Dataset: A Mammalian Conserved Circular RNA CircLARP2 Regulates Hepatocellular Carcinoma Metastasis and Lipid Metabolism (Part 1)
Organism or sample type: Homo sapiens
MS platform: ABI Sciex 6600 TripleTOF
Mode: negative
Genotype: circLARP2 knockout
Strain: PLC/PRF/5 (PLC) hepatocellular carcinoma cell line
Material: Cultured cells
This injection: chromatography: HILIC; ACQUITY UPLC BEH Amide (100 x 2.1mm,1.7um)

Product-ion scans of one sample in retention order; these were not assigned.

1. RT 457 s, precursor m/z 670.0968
78.9582:34 96.9695:22 210.0280:34 300.0399:45 323.0266:999 324.0249:87 327.9573:22 344.9878:22 345.9934:22 346.0482:237 347.0684:22 402.9926:22 573.0260:22 573.0462:22 574.0288:45 574.0524:45

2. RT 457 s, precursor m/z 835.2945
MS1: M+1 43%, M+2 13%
161.0479:399 220.0852:600 290.0863:999 323.0241:999 346.0535:600 704.9308:799 704.9495:799 704.9719:399 722.9482:600 722.9747:399 832.6412:600 832.6817:399

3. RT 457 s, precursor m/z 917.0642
78.9607:6 158.9276:6 384.9737:13 498.9894:6 499.0334:6 506.8768:6 611.0467:107 663.9796:6 673.0368:19 706.0580:6 706.1028:6 805.0350:13 835.2706:203 836.2455:13 836.2902:19 899.0353:13 914.1860:13 917.0687:999

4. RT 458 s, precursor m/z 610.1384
78.9570:156 96.9709:999 158.9205:52 241.0075:260 242.0098:52 289.0652:52 301.0435:52 304.0693:52 316.0290:52 319.0161:52 319.0437:464 320.0258:52 320.9766:52 323.0266:156 338.9775:104 384.9791:156 402.9954:104 562.0497:104

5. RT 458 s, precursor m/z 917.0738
96.9681:20 319.0462:20 338.9982:10 384.9874:20 499.0239:10 611.0223:50 819.0733:10 899.0436:30 914.1730:10 917.0685:999

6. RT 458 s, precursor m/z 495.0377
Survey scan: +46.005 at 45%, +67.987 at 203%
78.9607:103 96.9667:46 128.0334:31 146.0436:31 150.9837:31 158.9276:31 211.0066:46 280.0183:77 300.0569:31 323.0291:999 324.0198:31 364.9711:62 365.9838:31 382.9884:103 458.9589:31 463.1618:31

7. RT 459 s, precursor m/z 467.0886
78.9633:171 96.9697:171 105.9970:171 128.0321:409 143.0453:228 146.0405:171 160.0031:171 162.0268:285 175.0193:228 179.0501:285 197.0616:171 254.0769:228 272.0860:409 304.0575:999 306.0749:171 316.1169:171 323.0246:171 463.1595:171

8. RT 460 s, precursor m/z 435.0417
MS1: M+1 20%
78.9596:281 85.0225:38 96.0049:38 96.9572:113 96.9697:222 111.0216:38 127.0545:75 128.0336:188 138.9840:75 143.0419:75 211.0029:150 239.0660:75 254.9893:217 280.0188:113 322.0252:75 323.0347:999 324.0305:75 355.0910:773

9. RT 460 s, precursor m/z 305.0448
41.9982:41 74.0260:192 78.9595:999 82.0698:41 96.0433:41 96.9723:243 100.0038:41 108.0451:61 108.0553:41 111.0570:41 123.0586:61 133.0146:129 139.0850:138 153.0732:137 165.0671:248 183.0791:203 241.0404:61 300.0400:61

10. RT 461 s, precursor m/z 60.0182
60.0168:999

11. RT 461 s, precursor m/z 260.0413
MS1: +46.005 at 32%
41.9991:500 71.0155:250 78.9608:500 85.0315:500 88.0378:250 96.9682:500 100.0404:999 101.0266:250 114.9992:250 126.0601:500 132.0247:250 145.0943:250 154.0483:250

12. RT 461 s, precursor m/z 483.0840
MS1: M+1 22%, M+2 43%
78.9595:97 96.9710:351 100.0404:243 128.0367:194 143.0502:145 144.0350:97 153.0645:97 175.0154:97 178.0117:335 182.0956:97 185.0445:97 197.0634:97 225.0197:243 254.0744:194 272.0880:327 304.0621:999 446.0944:145 446.1241:145

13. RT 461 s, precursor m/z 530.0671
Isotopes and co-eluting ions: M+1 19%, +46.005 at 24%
78.9608:96 96.9696:211 199.0032:67 228.9615:27 229.0083:67 282.0349:27 300.0449:999 326.1076:27 344.1064:27 376.0713:27 497.1051:27

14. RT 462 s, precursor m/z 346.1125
78.9596:999 88.0391:28 96.9724:221 128.0368:98 134.0474:136 138.9823:28 150.9769:28 155.0791:28 192.9917:21 199.0687:91 211.0048:28

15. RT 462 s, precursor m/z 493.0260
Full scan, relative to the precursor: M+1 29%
78.9608:176 96.9682:83 150.9804:33 168.9897:279 211.0028:109 280.0233:67 300.0450:225 301.0536:33 323.0193:999 324.0379:50

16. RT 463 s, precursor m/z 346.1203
78.9595:999 96.9709:248 128.0335:208 134.0473:172 155.0807:35 199.0745:126 259.0189:26

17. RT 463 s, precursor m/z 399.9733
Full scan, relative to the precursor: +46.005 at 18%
78.9595:524 96.9654:112 136.9653:75 138.9773:37 158.9224:37 158.9312:37 168.9896:112 169.9957:75 176.9989:37 178.8864:999 179.8838:75 179.8914:37 180.9124:75 194.0530:37 196.8997:37 228.9573:37 229.0104:112 364.9901:75

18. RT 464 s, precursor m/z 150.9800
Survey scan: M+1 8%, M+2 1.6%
78.9608:999

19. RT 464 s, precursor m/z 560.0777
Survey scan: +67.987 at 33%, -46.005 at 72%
78.9570:37 96.9737:242 198.9952:37 259.0212:227 300.0473:999 532.1931:37

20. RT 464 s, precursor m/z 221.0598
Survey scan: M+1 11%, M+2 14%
59.0131:500 78.9571:999

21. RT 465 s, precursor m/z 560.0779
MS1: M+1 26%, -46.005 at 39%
78.9596:104 96.9696:285 168.9878:33 199.0092:33 259.0236:507 300.0475:999 301.0486:33 304.0623:33 376.0796:33 378.0988:33 447.9841:33

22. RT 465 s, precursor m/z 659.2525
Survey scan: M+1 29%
96.9724:400 214.0776:400 300.0499:400 304.9744:400 312.0452:400 344.0388:400 346.0486:400 352.1394:599 362.0460:400 370.1599:400 426.0172:599 426.0345:400 442.0084:599 467.1777:999 468.1775:400 588.0583:400 641.2481:599 659.2491:799

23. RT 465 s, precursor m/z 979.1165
346.0643:13 352.1473:13 384.9823:13 467.1747:13 588.0378:13 634.0735:13 641.2232:13 650.0132:13 650.0706:79 659.0940:13 659.1265:13 659.2997:13 673.0775:27 730.0654:13 805.9769:13 975.9937:13 976.0245:13 979.1174:999

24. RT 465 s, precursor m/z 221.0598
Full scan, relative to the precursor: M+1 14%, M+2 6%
59.0152:666 78.9571:999 85.0277:999 87.0124:666 111.0052:666

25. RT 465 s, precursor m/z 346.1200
78.9596:999 88.0418:46 96.9710:392 128.0383:299 134.0506:125 150.9787:46 155.0790:23 174.9430:23 199.0746:149 211.0068:35 239.0681:23

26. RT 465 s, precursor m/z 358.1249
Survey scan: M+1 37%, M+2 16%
78.9571:749 96.9682:500 102.0645:500 114.0549:749 128.0320:999 132.0328:500 143.0419:749 145.0589:500 146.0438:749 155.0808:500 164.9102:500 178.8808:999 180.9068:749 181.1034:749 183.0373:500 199.1044:500 210.0873:749 243.0999:749

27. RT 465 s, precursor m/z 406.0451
78.9596:289 96.9696:999 128.0304:115 161.0695:58 173.0691:58 178.8827:58 187.0858:173 195.0488:58 199.1044:58 216.0682:58 218.0929:115 228.0101:173 230.0963:584 262.0787:58 274.0851:342 293.9765:58 294.9290:58

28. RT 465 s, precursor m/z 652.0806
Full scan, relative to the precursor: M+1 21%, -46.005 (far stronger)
78.9621:49 96.9696:231 128.0399:25 168.9860:99 210.9987:99 259.0236:49 305.0210:49 323.0269:253 328.0517:49 346.0486:49 384.9795:49 408.0154:74 419.0476:74 554.1036:137 554.1234:99 572.1221:74 634.0594:49 652.0712:999

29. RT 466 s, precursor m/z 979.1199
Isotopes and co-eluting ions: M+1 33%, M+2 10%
96.9738:28 323.0294:14 346.0512:14 408.0069:28 499.0056:14 554.1003:14 634.0594:28 650.0276:14 650.0598:43 652.0712:71 673.0629:14 805.9609:14 975.9937:14 976.0771:14 979.1218:999

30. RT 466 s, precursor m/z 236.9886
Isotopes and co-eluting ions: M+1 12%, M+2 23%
43.0013:158 71.0132:39 78.9596:999 114.9932:39 120.9803:39 138.9823:39 138.9939:79

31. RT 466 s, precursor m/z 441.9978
78.9583:999 96.9724:688 128.0383:60 150.9873:60 166.9700:119 168.9970:456 174.0224:60 174.9467:179 194.0179:119 228.0101:60 241.0165:60 264.9527:60 271.9839:119 271.9978:238 322.0402:60 344.0727:60

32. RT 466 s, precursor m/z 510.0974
78.9633:185 96.9682:123 105.9999:123 128.0352:123 143.0502:246 168.9915:123 171.0435:185 177.0326:123 179.0425:185 197.0556:185 205.0345:123 226.0834:185 254.0745:185 266.0105:123 272.0905:308 304.0549:999 306.0821:709 323.0168:308

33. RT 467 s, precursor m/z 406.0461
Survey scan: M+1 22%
62.9619:59 78.9596:639 96.0145:59 96.9738:443 125.0305:59 147.0576:119 150.9804:59 153.0698:59 158.9242:119 161.0730:59 187.0878:296 216.0702:119 218.0929:178 228.0037:178 230.0920:999 274.0804:237 294.9362:119 372.0629:119

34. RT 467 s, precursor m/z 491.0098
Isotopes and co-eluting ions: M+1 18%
62.9641:22 78.9608:999 96.9738:66 111.0275:44 128.0288:22 134.0506:22 138.9757:22 150.9769:22 158.9277:44 166.9754:911 168.9897:44 210.9946:44 259.0258:87 280.0092:44 280.0233:87 300.0523:176 323.0244:582 402.9845:44

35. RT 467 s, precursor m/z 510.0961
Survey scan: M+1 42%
74.0260:130 78.9608:130 128.0352:196 143.0502:196 166.9809:130 171.0398:196 197.0516:130 203.0535:130 210.0873:130 254.0767:130 272.0812:326 272.0951:379 288.0702:130 300.0426:130 304.0598:468 306.0723:999 323.0320:261 329.0272:130

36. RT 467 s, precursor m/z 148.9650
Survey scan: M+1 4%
78.9595:999 148.9653:104

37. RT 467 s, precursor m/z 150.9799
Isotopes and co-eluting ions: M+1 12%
78.9571:999

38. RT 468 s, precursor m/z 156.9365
59.0077:250 59.0163:999 78.9620:500 138.9309:749

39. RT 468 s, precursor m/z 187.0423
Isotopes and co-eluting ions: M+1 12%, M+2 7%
78.9583:500 115.0188:999

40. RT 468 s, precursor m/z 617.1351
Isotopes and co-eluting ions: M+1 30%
78.9595:912 96.9724:182 113.0397:912 131.0433:730 131.0530:365 132.0264:182 153.0680:365 166.9772:999 196.0745:730 197.0536:547 197.0753:365 229.0467:730 267.1116:912 311.0878:365 311.1027:547 431.1310:730 449.1506:912 450.1428:365

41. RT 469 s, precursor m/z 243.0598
59.0152:22 78.9595:999 96.0034:22 96.0117:22 96.9724:89 113.0382:67

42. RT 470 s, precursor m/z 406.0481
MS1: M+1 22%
78.9570:497 96.9682:497 147.0627:298 148.9636:99 158.9259:99 160.9304:99 173.0764:99 174.0668:99 187.0781:99 187.0916:199 216.0764:199 228.0100:298 230.0920:999 243.0319:99 246.0819:99 250.9328:99 274.0711:199 274.0804:199

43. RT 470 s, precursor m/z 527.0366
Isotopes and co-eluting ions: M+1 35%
78.9595:102 96.9668:102 158.9259:102 176.9354:51 254.9554:102 259.0258:152 260.0263:51 267.0105:999 291.9754:51 312.9369:51 328.0313:51 346.0563:51 346.9692:51 407.9869:102 408.0125:152 429.9967:51 522.0281:102 527.0322:102

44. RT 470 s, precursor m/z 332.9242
74.0175:45 78.9607:999 85.0418:45 96.9681:605 109.0376:90 109.0434:90 123.0570:45 128.0319:90 129.0403:90 141.0672:90 142.0770:45 148.9687:90 152.9914:90 152.9984:90 185.0540:180 186.0684:180 314.9184:90 332.9279:90

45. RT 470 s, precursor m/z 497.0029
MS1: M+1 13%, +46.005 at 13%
78.9582:622 96.9695:435 150.9768:22 153.0557:22 153.0662:22 158.9294:111 166.9753:378 167.0516:22 175.0246:22 178.8825:22 185.0559:89 197.0534:67 231.0434:44 266.9989:44 272.9624:44 295.0156:44 295.0445:67 329.0218:999

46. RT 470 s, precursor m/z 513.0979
78.9595:999 105.9969:333 128.0351:999 130.0526:333 166.9662:333 166.9735:333 174.0352:666 175.0079:333 197.0574:666 208.0311:999 254.0765:333 254.0922:333 272.0763:333 286.0369:333 290.9677:333 290.9821:333 304.0595:999 329.0116:666

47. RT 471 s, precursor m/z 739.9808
272.9531:33 290.9749:130 312.9417:33 384.9599:33 384.9820:98 392.8795:95 392.9130:999 392.9492:32 393.9135:33 426.0168:287 447.9867:33 527.9517:33 680.1384:33 739.9732:98

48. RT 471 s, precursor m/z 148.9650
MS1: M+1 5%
78.9620:999

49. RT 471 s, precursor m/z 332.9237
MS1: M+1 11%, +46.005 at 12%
59.0119:47 74.0260:47 78.9620:999 113.0322:47 120.9663:47 128.0319:94 129.0387:141 141.0572:47 142.0770:94 153.0001:141 185.0521:94 186.0627:141 218.8840:94 218.9028:47 241.0076:94 274.9020:47 314.9209:141 332.9227:94

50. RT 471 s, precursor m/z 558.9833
78.9595:39 96.9709:39 174.9800:26 259.0324:26 267.0081:218 272.9508:26 290.9677:999 291.9632:26 300.0399:26 329.0167:39 346.9768:39 370.9278:26 558.9826:53

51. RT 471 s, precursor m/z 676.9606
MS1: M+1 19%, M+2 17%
96.9612:32 158.9188:64 174.9782:64 259.0211:32 272.9601:96 290.9677:697 300.0375:96 300.0521:160 312.9516:64 352.9569:32 383.7808:64 384.9572:62 384.9820:999 385.9724:32 385.9917:64 402.9813:32 576.9986:64 676.9612:96

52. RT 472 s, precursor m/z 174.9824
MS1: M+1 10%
59.0185:500 62.9685:250 78.9620:999

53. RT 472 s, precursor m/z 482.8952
128.0383:230 143.0435:509 158.9224:403 160.0048:301 177.0344:127 179.0462:127 190.9494:127 197.0614:127 254.0767:169 255.0766:127 272.0811:454 273.0880:369 288.0630:198 304.0548:281 305.0627:162 306.0845:999 307.0785:835 384.9795:164

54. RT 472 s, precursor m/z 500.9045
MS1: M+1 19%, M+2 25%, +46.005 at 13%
78.9595:999 128.0415:500 143.0418:749 144.0536:500 148.9653:999 158.9224:500 166.9736:749 179.0424:500 180.0497:500 254.0744:500 255.0698:500 288.9007:749 290.9703:999 306.0697:749 307.0662:749 307.0834:999 394.8709:999 402.9196:749

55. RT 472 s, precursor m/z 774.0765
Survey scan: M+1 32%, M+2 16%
78.9595:30 290.0554:30 290.9679:999 304.0597:59 306.0673:44 482.1009:878 483.0732:44 483.1041:44 606.8965:30 774.0745:74

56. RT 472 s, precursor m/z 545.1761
78.9545:130 89.0214:130 96.9668:130 179.0537:130 221.0620:259 271.9977:130 290.9679:999 301.0461:130 312.9270:130 332.9127:130 378.0249:130 383.1125:130 389.0374:130 408.0068:130 410.9611:130 414.8843:130 414.9043:130 545.1728:647

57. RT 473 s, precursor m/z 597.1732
96.9668:128 158.9224:256 254.9419:128 266.0104:128 267.0014:256 272.9533:256 290.9607:384 290.9799:256 297.0054:128 323.0142:256 323.0344:256 329.0246:512 384.9767:256 450.1010:384 450.1309:384 542.9572:256 579.1544:512 597.1707:999

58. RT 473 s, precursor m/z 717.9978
134.0392:28 312.9369:28 323.0369:56 328.0466:56 329.0144:28 371.0255:56 384.9739:28 392.9132:56 392.9411:56 393.9110:83 402.9929:28 403.9836:28 412.8804:28 426.0200:999 427.0124:56 427.0240:28 597.1603:83 598.2184:56

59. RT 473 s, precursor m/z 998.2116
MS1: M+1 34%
290.9727:636 392.9077:74 426.0200:298 980.8063:74 998.2079:999

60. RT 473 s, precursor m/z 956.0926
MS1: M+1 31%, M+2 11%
78.9570:7 158.9242:15 290.9631:30 304.9965:7 305.0234:7 384.9850:15 402.9929:7 540.0472:22 611.0020:15 611.0263:42 611.0541:22 626.9077:15 650.0526:22 664.8748:30 744.8130:15 744.8399:7 953.0530:22 956.0875:999

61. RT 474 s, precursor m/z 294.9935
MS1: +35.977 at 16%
43.0031:28 59.0109:28 67.0178:56 78.9595:84 83.0158:28 85.0251:28 96.9724:140 111.0082:999 112.0112:28 129.0212:56 136.9835:28 138.9889:28 155.0038:84 155.0143:56 188.9837:28 198.9438:28 199.0052:56

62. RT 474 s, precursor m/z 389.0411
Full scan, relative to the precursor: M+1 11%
78.9583:999 96.9710:697 97.0374:32 100.0081:65 109.0420:65 111.0052:32 153.0715:48 155.0440:65 158.9224:65 167.0462:65 174.9802:117 185.0541:65 192.9917:65 197.0496:48 201.0322:48 245.0822:48 290.9703:487 299.0114:65

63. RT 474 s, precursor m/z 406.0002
41.9991:75 78.9607:999 80.9610:151 96.9695:226 111.0215:377 112.0275:226 113.0232:151 147.0609:75 158.9135:75 158.9259:302 160.9321:302 230.0876:302 274.9626:151 275.9631:151 308.0246:151 384.9875:151 387.9847:151 406.0052:151

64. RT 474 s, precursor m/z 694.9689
290.9701:24 323.0241:24 384.9875:32 402.9899:999 403.9919:32 535.0104:24

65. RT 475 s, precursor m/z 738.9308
290.9701:54 312.9367:54 323.0241:54 392.8880:54 392.9075:162 402.9927:999 410.4995:54 414.8698:162 414.8869:216 414.9184:162 426.0023:54 447.9897:54 494.8612:270 494.8831:162 526.8998:108 526.9288:330 640.9488:108 738.9417:737

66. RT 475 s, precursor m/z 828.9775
305.0159:125 392.9047:125 401.7356:62 402.9955:931 406.9656:125 494.8424:62 504.8922:62 504.9301:767 504.9521:999 505.9315:62 584.8932:62 738.8997:62

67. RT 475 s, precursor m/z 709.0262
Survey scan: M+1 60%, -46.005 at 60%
78.9558:30 272.9555:30 290.9605:30 323.0191:30 323.0317:30 384.9875:489 389.0372:30 402.9871:152 417.0162:30 426.0052:30 449.1563:30 464.9448:46 464.9660:30 533.0458:30 546.8766:30 610.9808:30 613.0561:76 709.0221:999

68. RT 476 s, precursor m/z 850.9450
184.9852:902 259.0098:90 290.9653:992 323.0241:271 402.9899:451 403.0152:361 403.9721:90 414.8926:90 426.0255:180 504.9206:271 504.9458:180 508.9194:90 526.9223:999 527.9259:90 527.9711:451 606.9031:451 752.9607:271 753.0031:180

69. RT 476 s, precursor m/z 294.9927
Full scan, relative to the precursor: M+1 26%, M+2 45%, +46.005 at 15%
43.0049:54 67.0189:54 78.9607:109 85.0341:109 111.0126:999 136.9900:109 138.9839:54 144.9911:54 154.9984:217 155.0072:54 155.0177:54 198.9991:54 294.9915:54

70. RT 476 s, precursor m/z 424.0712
62.9607:29 78.9595:699 96.9695:125 111.0229:518 158.9259:999 174.9782:36 176.9297:45 192.9916:70 211.0026:29 262.0216:29 272.9601:229 290.9629:36 305.0134:144 312.9492:29 323.0216:155 323.0494:36 384.9875:178 402.9899:159

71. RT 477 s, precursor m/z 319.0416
78.9608:213 96.9696:999 101.0238:34 120.0086:23 134.0310:57 134.0376:23 185.0770:23

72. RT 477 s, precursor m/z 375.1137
78.9595:393 96.0034:59 96.9737:178 111.0037:178 113.0307:119 113.0427:238 114.0173:119 127.0528:238 128.0335:119 131.0433:178 132.0311:238 145.0655:376 174.9373:119 174.9503:178 200.9445:999 223.0784:119 224.0680:119 259.1048:178

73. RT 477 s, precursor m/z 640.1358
225.0450:6 240.9924:6 253.0272:6 271.0599:12 290.9654:6 316.9566:6 335.0851:6 379.9971:6 402.9928:6 403.9891:12 427.9826:6 493.0687:12 511.0551:6 524.9020:6 542.0341:12 553.0916:12 553.1082:24 640.1416:999

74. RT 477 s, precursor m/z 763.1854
96.9626:65 96.9709:65 161.0444:65 179.0499:32 263.0713:32 281.0823:32 341.0946:65 341.1128:129 383.0986:32 383.1288:65 402.9758:32 402.9956:65 425.1270:65 425.1444:65 503.1509:97 587.1792:97 640.1310:386 763.1899:999
